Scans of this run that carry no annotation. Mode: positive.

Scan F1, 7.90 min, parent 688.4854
|M/Z|Height|
|:---|:---|
|157.103|999|
|186.127|608|
|117.094|572|
|564.382|566|
|415.237|548|
|93.069|518|
|397.246|505|
|447.291|427|
|81.071|397|
|371.097|385|
|175.133|367|
|227.134|343|
|563.385|331|
|83.048|325|
|82.034|319|
|209.076|313|
|99.044|307|
|487.313|307|
|369.789|301|
|378.101|295|
|387.252|295|
|100.080|289|
|437.205|277|
|505.324|277|
|171.171|271|
|483.362|271|
|81.028|265|
|313.209|265|
|354.281|265|
|153.091|259|
|155.042|259|
|211.090|253|
|223.094|253|
|610.332|253|
|343.345|247|
|506.342|247|

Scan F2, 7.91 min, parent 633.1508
|M/Z|Height|
|:---|:---|
|633.153|999|
|225.045|132|
|357.068|125|
|135.116|104|
|359.066|103|
|431.090|88|
|224.067|87|
|299.073|84|
|337.102|80|
|358.066|80|
|300.077|77|
|630.449|77|
|630.679|67|
|305.158|66|
|227.054|64|
|256.236|64|
|134.999|61|
|359.033|61|
|372.096|58|
|133.104|57|
|287.007|57|
|371.113|56|
|436.942|56|
|629.952|53|
|631.506|53|
|575.345|52|
|233.114|51|
|251.959|51|
|155.097|49|
|283.050|49|
|293.184|49|
|422.798|49|
|147.114|48|
|267.002|48|
|284.032|48|
|320.118|48|

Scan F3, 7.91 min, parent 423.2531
|M/Z|Height|
|:---|:---|
|377.224|999|
|395.232|893|
|95.086|716|
|174.992|533|
|379.215|456|
|359.214|428|
|170.992|399|
|162.135|360|
|343.197|351|
|149.130|346|
|116.983|331|
|191.008|327|
|219.034|322|
|397.228|322|
|205.195|312|
|77.037|283|
|107.084|274|
|271.247|274|
|199.028|255|
|271.156|255|
|159.125|250|
|189.010|250|
|161.138|245|
|341.201|245|
|352.239|245|
|167.041|240|
|173.010|240|
|185.009|240|
|125.133|230|
|139.999|230|
|334.167|230|
|184.056|226|
|134.984|221|
|219.209|221|
|361.211|221|
|186.982|216|

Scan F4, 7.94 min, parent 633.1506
|M/Z|Height|
|:---|:---|
|633.153|999|
|357.072|221|
|225.042|149|
|373.104|127|
|109.101|120|
|631.415|113|
|356.070|104|
|287.006|103|
|355.075|103|
|371.109|103|
|149.043|97|
|301.055|95|
|209.086|92|
|282.061|92|
|299.064|92|
|386.736|85|
|126.103|83|
|252.965|83|
|226.044|81|
|351.179|81|
|87.030|80|
|490.870|78|
|259.051|74|
|271.112|74|
|495.492|72|
|87.048|69|
|300.060|69|
|119.085|67|
|207.033|67|
|252.232|65|
|337.108|65|
|473.825|65|
|336.223|64|
|137.099|62|
|270.871|62|
|281.047|60|

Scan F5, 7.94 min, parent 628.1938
|M/Z|Height|
|:---|:---|
|371.100|999|
|355.074|722|
|223.063|655|
|285.010|474|
|225.041|467|
|281.052|409|
|356.070|341|
|299.062|304|
|372.095|281|
|266.999|262|
|95.082|223|
|224.067|197|
|429.095|190|
|193.080|179|
|283.031|172|
|303.009|172|
|149.059|167|
|625.408|163|
|190.999|156|
|265.027|156|
|430.100|149|
|286.014|144|
|389.121|137|
|301.059|135|
|121.098|132|
|137.131|130|
|147.068|130|
|359.016|128|
|373.105|128|
|446.118|123|
|415.043|118|
|234.127|114|
|309.285|114|
|522.236|114|
|341.013|112|
|337.103|109|

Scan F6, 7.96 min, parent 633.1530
|M/Z|Height|
|:---|:---|
|633.146|999|
|365.139|204|
|375.100|184|
|131.075|175|
|200.028|171|
|299.066|168|
|355.070|162|
|525.829|142|
|310.308|136|
|75.045|133|
|285.032|133|
|287.001|133|
|149.039|129|
|269.183|129|
|359.911|129|
|298.095|123|
|123.044|120|
|285.138|120|
|435.254|120|
|225.062|116|
|630.442|116|
|176.091|113|
|357.713|113|
|158.979|110|
|191.898|107|
|209.112|107|
|478.650|107|
|95.084|103|
|138.906|103|
|223.065|103|
|266.060|103|
|434.354|103|
|589.997|103|
|121.063|100|
|248.987|100|
|270.973|100|

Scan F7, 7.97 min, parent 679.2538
|M/Z|Height|
|:---|:---|
|365.138|999|
|337.107|831|
|366.139|372|
|538.519|163|
|365.082|157|
|327.143|148|
|138.057|119|
|159.115|110|
|341.137|107|
|673.471|103|
|193.775|96|
|337.060|90|
|173.046|81|
|176.139|81|
|233.776|81|
|181.981|78|
|338.117|74|
|424.196|74|
|566.153|74|
|125.094|72|
|347.168|72|
|539.521|72|
|215.070|70|
|99.081|67|
|157.046|67|
|201.054|67|
|453.377|67|
|312.146|65|
|371.339|65|
|626.270|65|
|175.134|63|
|283.149|63|
|315.018|63|
|458.297|63|
|178.987|61|
|277.215|60|

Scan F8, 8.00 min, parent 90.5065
|M/Z|Height|
|:---|:---|
|88.002|999|
|78.996|361|

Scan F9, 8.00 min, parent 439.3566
|M/Z|Height|
|:---|:---|
|439.361|999|
|145.099|123|
|137.095|116|
|163.148|101|
|148.087|92|
|133.098|90|
|81.068|85|
|97.101|85|
|109.101|85|
|123.043|85|
|252.159|85|
|150.101|83|
|303.230|80|
|193.166|78|
|423.372|75|
|182.090|71|
|275.278|71|
|157.019|69|
|125.018|68|
|300.275|68|
|221.103|66|
|313.218|66|
|112.038|64|
|259.196|64|
|243.181|61|
|369.180|61|
|119.084|59|
|125.135|59|
|149.131|59|
|403.330|59|
|137.131|57|
|149.097|57|
|279.154|57|
|287.215|57|
|123.117|55|
|335.259|52|

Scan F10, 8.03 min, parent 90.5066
|M/Z|Height|
|:---|:---|
|88.004|999|
|89.004|177|
|83.999|154|
|76.516|123|
|79.168|42|

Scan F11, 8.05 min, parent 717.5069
|M/Z|Height|
|:---|:---|
|117.089|999|
|81.032|563|
|679.466|543|
|233.176|491|
|186.123|476|
|505.331|464|
|101.094|460|
|175.133|460|
|447.290|456|
|545.352|444|
|99.079|392|
|621.443|384|
|563.389|380|
|157.104|336|
|563.339|272|
|331.206|260|
|184.900|236|
|255.239|236|
|81.071|196|
|503.345|196|
|205.126|192|
|389.265|192|
|230.991|188|
|249.156|184|
|338.108|184|
|133.088|176|
|465.359|176|
|488.403|176|
|707.410|176|
|377.250|172|
|290.204|168|
|419.274|168|
|484.707|168|
|556.292|164|
|680.454|164|
|231.163|160|

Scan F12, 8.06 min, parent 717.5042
|M/Z|Height|
|:---|:---|
|117.090|999|
|157.102|949|
|81.029|759|
|563.373|728|
|186.123|624|
|389.253|624|
|621.419|579|
|447.295|479|
|406.740|461|
|505.335|321|
|244.169|316|
|177.123|307|
|677.456|298|
|99.079|276|
|449.329|258|
|446.356|253|
|337.123|249|
|369.413|249|
|176.155|244|
|291.228|230|
|331.216|230|
|679.495|221|
|231.150|199|
|525.681|194|
|95.085|185|
|190.903|185|
|251.076|185|
|97.068|181|
|136.070|181|
|264.265|181|
|681.461|181|
|276.805|176|
|413.303|176|
|643.461|172|
|247.208|167|
|302.221|167|

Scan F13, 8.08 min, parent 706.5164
|M/Z|Height|
|:---|:---|
|184.073|999|
|108.086|189|
|175.134|132|
|117.090|113|
|166.131|111|
|365.135|111|
|137.106|103|
|185.076|91|
|124.997|83|
|87.045|67|
|101.098|67|
|542.514|65|
|233.176|53|
|157.123|52|
|704.572|42|
|115.076|37|
|118.096|32|
|97.065|31|
|195.151|30|
|367.267|30|
|193.153|29|
|703.575|27|
|349.261|26|
|397.378|25|
|309.218|22|
|372.109|21|
|177.106|21|
|409.164|20|
|176.142|20|
|140.979|19|
|145.101|19|
|100.086|19|
|105.070|19|
|243.941|19|
|249.161|19|
|253.146|18|

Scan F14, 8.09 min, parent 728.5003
|M/Z|Height|
|:---|:---|
|728.496|999|
|108.087|216|
|117.094|206|
|175.134|121|
|233.170|59|
|505.329|58|
|166.127|56|
|157.102|47|
|447.293|46|
|81.068|39|
|135.114|38|
|320.041|38|
|115.071|36|
|387.236|36|
|331.201|35|
|99.084|34|
|156.094|33|
|389.266|33|
|209.039|32|
|231.164|31|
|487.323|31|
|679.461|31|
|215.144|31|
|137.108|30|
|646.699|29|
|661.421|29|
|533.675|28|
|160.964|27|
|186.124|26|
|451.087|26|
|563.376|26|
|701.647|26|
|95.083|26|
|195.151|26|
|75.041|25|
|87.046|25|

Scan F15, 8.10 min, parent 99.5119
|M/Z|Height|
|:---|:---|
|97.010|999|
|88.005|366|
|98.006|157|
|78.999|153|
|96.983|51|
|97.990|42|
|83.997|37|
|89.002|32|
|97.080|11|

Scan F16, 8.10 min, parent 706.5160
|M/Z|Height|
|:---|:---|
|184.074|999|
|117.091|180|
|108.085|174|
|175.135|130|
|233.176|79|
|137.105|69|
|124.999|67|
|115.076|62|
|703.581|59|
|146.113|56|
|365.136|53|
|173.119|52|
|367.270|50|
|99.081|47|
|704.574|46|
|87.044|43|
|542.514|38|
|166.129|34|
|157.122|32|
|524.501|30|
|251.185|29|
|425.314|28|
|159.136|25|
|138.112|25|
|262.112|24|
|139.120|23|
|185.077|23|
|195.148|23|
|86.095|22|
|219.137|21|
|704.615|21|
|396.181|20|
|182.095|19|
|407.310|19|
|596.838|18|
|685.565|18|

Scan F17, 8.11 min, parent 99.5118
|M/Z|Height|
|:---|:---|
|97.009|999|
|88.003|397|
|78.999|185|
|98.008|78|
|97.074|52|
|97.061|45|
|92.995|41|
|91.007|38|
|94.002|38|
|83.998|37|
|80.973|33|
|85.932|25|
|85.044|23|

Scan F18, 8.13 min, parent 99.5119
|M/Z|Height|
|:---|:---|
|97.009|999|
|88.003|405|
|98.005|377|
|78.998|102|
|87.970|86|

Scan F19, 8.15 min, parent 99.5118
|M/Z|Height|
|:---|:---|
|97.009|999|
|88.004|963|
|98.008|267|
|89.000|256|
|78.999|226|
|79.998|114|
|84.995|101|
|93.001|71|
|83.048|63|
|85.949|57|

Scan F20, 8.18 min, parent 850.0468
|M/Z|Height|
|:---|:---|
|808.005|999|
|808.995|152|
|675.984|122|
|175.988|58|
|236.962|53|
|228.914|52|
|245.937|48|
|248.923|47|
|212.915|46|
|543.960|42|
|850.044|39|
|563.975|38|
|583.973|37|
|573.405|34|
|192.005|33|
|282.282|33|
|635.981|32|
|251.081|30|
|298.271|30|
|268.084|30|
|655.976|30|
|132.082|29|
|299.925|29|
|328.255|29|
|557.271|29|
|196.962|28|
|227.927|28|
|235.149|28|
|166.127|28|
|360.046|28|
|429.954|28|
|237.950|27|
|247.934|27|
|140.995|26|
|195.063|26|
|304.929|26|

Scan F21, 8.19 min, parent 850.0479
|M/Z|Height|
|:---|:---|
|808.001|999|
|245.940|163|
|809.005|130|
|850.057|109|
|227.921|104|
|212.911|100|
|164.960|91|
|299.918|83|
|319.933|81|
|675.973|77|
|175.990|71|
|228.909|71|
|656.981|69|
|676.975|67|
|225.927|66|
|317.941|66|
|246.921|59|
|346.961|59|
|693.992|56|
|271.931|50|
|153.005|46|
|165.943|45|
|282.275|44|
|696.000|43|
|301.919|43|
|451.952|43|
|267.017|42|
|777.599|42|
|423.163|41|
|810.014|41|
|523.944|40|
|234.966|39|
|295.038|39|
|688.633|39|
|359.058|39|
|165.023|38|

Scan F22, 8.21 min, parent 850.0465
|M/Z|Height|
|:---|:---|
|808.002|999|
|809.000|166|
|850.058|111|
|675.979|106|
|173.994|70|
|245.936|69|
|655.979|68|
|695.996|61|
|228.910|55|
|809.998|48|
|693.984|45|
|563.984|44|
|451.949|43|
|227.927|41|
|182.965|40|
|543.959|39|
|155.982|37|
|226.915|36|
|337.102|35|
|359.945|33|
|460.975|32|
|258.978|29|
|537.300|29|
|847.554|29|
|159.071|29|
|411.941|29|
|185.954|28|
|431.255|27|
|297.936|27|
|236.978|26|
|308.766|25|
|676.974|25|
|246.928|24|
|324.926|24|
|317.940|24|
|397.197|24|

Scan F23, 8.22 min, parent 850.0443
|M/Z|Height|
|:---|:---|
|808.004|999|
|809.015|140|
|675.977|104|
|299.930|87|
|245.936|83|
|808.963|56|
|359.943|55|
|226.915|47|
|248.920|47|
|228.913|46|
|230.918|44|
|250.909|41|
|97.099|40|
|635.962|38|
|320.970|36|
|225.008|35|
|319.933|35|
|808.132|35|
|243.942|33|
|208.962|32|
|655.963|31|
|320.919|31|
|764.981|29|
|240.156|28|
|547.528|28|
|102.975|28|
|225.922|28|
|111.973|27|
|159.117|27|
|176.996|27|
|263.754|27|
|453.955|26|
|544.758|26|
|569.039|26|
|671.584|26|
|110.067|25|

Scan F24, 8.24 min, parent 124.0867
|M/Z|Height|
|:---|:---|
|124.086|999|
|81.055|69|

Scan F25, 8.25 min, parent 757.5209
|M/Z|Height|
|:---|:---|
|757.519|999|
|184.071|108|
|99.079|60|
|115.074|60|
|87.048|57|
|564.374|54|
|311.268|53|
|398.391|53|
|233.070|52|
|198.127|51|
|137.105|50|
|447.289|50|
|339.236|49|
|449.315|46|
|754.259|46|
|215.163|44|
|227.139|44|
|135.083|43|
|186.124|43|
|755.751|43|
|275.203|42|
|603.379|42|
|429.775|41|
|173.132|40|
|244.169|40|
|424.363|40|
|308.025|39|
|407.723|38|
|101.098|37|
|422.797|37|
|445.293|37|
|124.997|36|
|195.024|36|
|621.431|36|
|271.163|35|
|254.973|33|

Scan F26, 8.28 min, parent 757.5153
|M/Z|Height|
|:---|:---|
|757.520|999|
|184.071|46|
|186.131|42|
|679.454|33|
|505.327|29|
|332.216|28|
|371.239|28|
|331.218|26|
|621.414|25|
|175.134|24|
|83.085|24|
|392.222|22|
|113.096|21|
|229.085|21|
|108.086|21|
|283.110|20|
|755.132|20|
|137.056|19|
|603.427|19|
|87.049|18|
|237.115|18|
|425.363|18|
|143.986|17|
|181.021|17|
|341.321|17|
|423.706|17|
|755.569|17|
|182.106|17|
|267.001|17|
|740.733|17|
|97.100|16|
|231.058|16|
|267.126|16|
|569.377|16|
|231.184|16|
|262.253|16|

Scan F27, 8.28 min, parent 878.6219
|M/Z|Height|
|:---|:---|
|264.269|999|
|536.505|728|
|518.487|232|
|860.609|227|
|537.505|206|
|861.621|157|
|252.266|107|
|95.087|85|
|99.082|81|
|282.275|74|
|519.496|70|
|265.273|58|
|239.157|55|
|537.460|53|
|862.611|52|
|200.012|49|
|502.323|47|
|272.251|45|
|152.112|44|
|173.114|44|
|138.054|41|
|822.222|41|
|861.667|40|
|239.050|39|
|506.477|39|
|296.253|38|
|127.038|37|
|190.911|37|
|337.163|37|
|117.092|36|
|145.102|36|
|406.147|36|
|178.004|35|
|578.505|35|
|247.235|34|
|477.326|34|

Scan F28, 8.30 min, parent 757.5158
|M/Z|Height|
|:---|:---|
|757.518|999|
|184.071|109|
|755.639|42|
|186.122|39|
|447.304|36|
|157.106|36|
|99.082|34|
|351.242|32|
|233.176|28|
|95.087|27|
|677.458|27|
|502.326|24|
|166.130|23|
|387.241|22|
|390.263|22|
|79.065|22|
|331.753|21|
|255.993|20|
|334.279|20|
|415.790|20|
|658.080|20|
|751.430|20|
|334.193|20|
|596.517|20|
|224.149|19|
|285.012|19|
|316.013|19|
|326.220|19|
|504.289|19|
|505.340|19|
|747.540|19|
|215.139|19|
|411.357|19|
|735.472|19|
|111.112|18|
|115.074|18|

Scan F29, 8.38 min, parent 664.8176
|M/Z|Height|
|:---|:---|
|117.092|999|
|108.085|390|
|87.043|279|
|99.080|247|
|137.106|212|
|115.076|199|
|175.132|186|
|233.176|186|
|157.124|116|
|176.133|96|
|101.099|89|
|97.065|87|
|239.091|73|
|195.142|54|
|349.264|54|
|204.156|51|
|165.159|50|
|167.071|50|
|168.049|49|
|251.192|48|
|325.204|48|
|661.484|46|
|101.053|44|
|456.327|44|
|123.080|43|
|149.045|43|
|516.216|43|
|156.140|42|
|308.272|42|
|159.996|41|
|218.020|41|
|221.152|41|
|276.032|41|
|359.032|41|
|80.947|40|
|205.198|40|

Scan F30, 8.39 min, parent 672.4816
|M/Z|Height|
|:---|:---|
|117.090|999|
|108.085|742|
|81.031|670|
|87.045|647|
|215.148|573|
|175.131|559|
|115.075|551|
|137.108|520|
|166.126|493|
|186.125|430|
|99.079|387|
|389.252|324|
|563.378|299|
|233.174|294|
|244.165|275|
|157.120|260|
|177.119|259|
|224.169|254|
|447.286|218|
|195.149|207|
|621.420|178|
|255.158|173|
|173.113|141|
|184.072|127|
|81.069|122|
|206.138|122|
|273.184|117|
|79.064|116|
|159.140|108|
|291.214|101|
|505.333|101|
|387.234|100|
|243.151|98|
|195.800|95|
|360.027|93|
|311.183|92|

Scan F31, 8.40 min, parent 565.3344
|M/Z|Height|
|:---|:---|
|565.334|999|
|282.279|448|
|299.308|185|
|327.337|162|
|310.303|141|
|145.098|91|
|309.329|88|
|337.106|86|
|562.502|76|
|135.117|74|
|300.316|74|
|563.266|73|
|247.238|69|
|288.841|69|
|547.585|68|
|167.031|66|
|125.017|63|
|391.177|61|
|163.077|60|
|166.097|60|
|276.174|55|
|177.162|53|
|244.130|53|
|162.134|51|
|251.128|51|
|253.111|51|
|478.722|51|
|208.118|50|
|281.292|50|
|310.253|50|
|534.433|50|
|113.062|48|
|125.099|48|
|246.071|48|
|365.137|46|
|559.583|46|

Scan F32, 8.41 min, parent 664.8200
|M/Z|Height|
|:---|:---|
|117.091|999|
|115.075|575|
|175.132|451|
|108.087|444|
|101.097|333|
|157.121|244|
|87.044|242|
|137.103|196|
|233.167|194|
|99.078|192|
|195.145|172|
|359.031|128|
|430.089|115|
|365.134|96|
|290.208|94|
|226.043|92|
|318.937|91|
|155.108|89|
|173.081|87|
|173.119|80|
|253.190|78|
|367.269|78|
|118.087|74|
|165.124|74|
|404.703|74|
|477.374|74|
|102.098|72|
|283.021|72|
|541.404|72|
|81.072|70|
|98.062|68|
|123.116|68|
|159.039|68|
|385.084|68|
|144.083|67|
|360.031|67|

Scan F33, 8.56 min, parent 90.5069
|M/Z|Height|
|:---|:---|
|88.003|999|
|88.969|465|
|78.998|431|
|84.945|375|

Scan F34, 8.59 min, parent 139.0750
|M/Z|Height|
|:---|:---|
|139.073|999|
|116.973|274|
|132.943|111|
|95.083|59|
|96.082|59|

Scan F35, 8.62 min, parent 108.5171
|M/Z|Height|
|:---|:---|
|88.004|999|
|106.015|626|
|97.010|439|
|79.055|235|
|89.000|229|
|100.010|223|
|96.052|180|

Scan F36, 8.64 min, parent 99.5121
|M/Z|Height|
|:---|:---|
|97.009|999|
|88.005|342|
|98.009|182|
|78.999|153|
|89.000|127|
|88.027|36|
|81.072|35|
|83.998|23|

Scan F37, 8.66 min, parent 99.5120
|M/Z|Height|
|:---|:---|
|97.009|999|
|88.004|563|
|98.006|374|
|78.999|169|
|89.001|143|
|83.997|97|
|97.055|53|
|79.996|49|
|82.049|44|
|84.950|41|
|92.947|29|
|88.061|18|

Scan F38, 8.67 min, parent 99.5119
|M/Z|Height|
|:---|:---|
|97.009|999|
|88.004|155|
|89.002|132|
|98.007|112|
|93.003|82|
|97.114|47|
|87.007|46|
|80.937|41|
|84.946|41|
|92.003|37|
|79.073|35|
|79.997|34|

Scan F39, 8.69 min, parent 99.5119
|M/Z|Height|
|:---|:---|
|97.009|999|
|88.004|469|
|78.999|87|
|98.007|82|
|93.000|54|
|87.959|33|
|83.996|27|
|97.952|21|

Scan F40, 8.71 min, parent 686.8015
|M/Z|Height|
|:---|:---|
|686.805|999|
|282.278|567|
|666.640|455|
|667.608|225|
|667.638|216|
|117.090|204|
|262.256|195|
|264.271|162|
|175.132|154|
|684.657|144|
|280.266|138|
|684.605|132|
|265.246|127|
|81.030|124|
|151.112|116|
|115.075|113|
|318.304|113|
|403.251|98|
|214.146|97|
|447.295|95|
|99.081|92|
|679.452|89|
|123.116|88|
|668.626|85|
|138.053|82|
|202.056|80|
|408.265|80|
|409.766|77|
|684.528|77|
|275.193|76|
|237.116|73|
|254.189|73|
|637.623|73|
|176.137|71|
|86.062|70|
|157.121|70|

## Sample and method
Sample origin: Homo sapiens
Mass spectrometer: maXis
Preparation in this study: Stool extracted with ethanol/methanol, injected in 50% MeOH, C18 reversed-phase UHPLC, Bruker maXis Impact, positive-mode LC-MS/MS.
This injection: recent antibiotic use: <6 months; extract: ethanol extraction; material: stool
Project: CMI - UVA Fecal Metabolomics 10.11.2018
